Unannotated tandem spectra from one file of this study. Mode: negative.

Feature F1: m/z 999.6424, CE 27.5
409.3120 : 2% / 437.3069 : 3% / 455.3175 : 52% / 485.3279 : 100% / 486.3310 : 3%

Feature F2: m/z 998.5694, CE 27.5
73.0687 : 12% / 84.9214 : 14% / 98.0685 : 17% / 277.2172 : 94% / 278.2208 : 100% / 279.2238 : 20% / 865.6177 : 17%

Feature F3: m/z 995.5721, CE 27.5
78.9590 : 30% / 96.9694 : 3% / 152.9960 : 57% / 171.0064 : 17% / 245.0433 : 66% / 253.2177 : 28% / 481.2578 : 100%

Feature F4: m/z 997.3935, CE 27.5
108.0218 : 100% / 109.0298 : 17% / 121.0295 : 7% / 135.0450 : 2% / 151.0402 : 2% / 152.0117 : 69% / 153.0195 : 21% / 163.0400 : 2% / 419.0992 : 85% / 420.1023 : 3% / 577.1564 : 2%

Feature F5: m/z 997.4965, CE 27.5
487.3439 : 100% / 488.3470 : 3%

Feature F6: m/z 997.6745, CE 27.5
92.1013 : 3% / 243.0658 : 6% / 487.3438 : 100% / 488.3484 : 4% / 997.6769 : 62%

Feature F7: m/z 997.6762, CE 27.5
469.3330 : 8% / 487.3440 : 100% / 997.6766 : 73%

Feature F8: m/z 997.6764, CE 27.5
487.3440 : 100% / 488.3478 : 11% / 997.6767 : 51%

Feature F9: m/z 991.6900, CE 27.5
387.3055 : 3% / 389.2870 : 6% / 423.3283 : 6% / 467.3169 : 3% / 469.3329 : 68% / 485.3285 : 9% / 487.3439 : 100% / 488.3475 : 4% / 503.3391 : 90%

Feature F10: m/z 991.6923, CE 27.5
485.3283 : 8% / 486.3307 : 15% / 487.3477 : 100% / 503.3389 : 45% / 504.3434 : 5%

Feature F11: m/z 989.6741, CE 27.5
469.3365 : 3% / 471.3111 : 6% / 487.3439 : 100% / 488.3476 : 4% / 501.3226 : 15%

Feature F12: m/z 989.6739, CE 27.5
485.3282 : 100% / 486.3320 : 4% / 487.3448 : 3% / 501.3250 : 4% / 503.3394 : 30%

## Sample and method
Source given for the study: Prunus persica
Instrument: Q Exactive
Study: Reference metabolome of Prunus persica, several tissues, redundant spectra removed
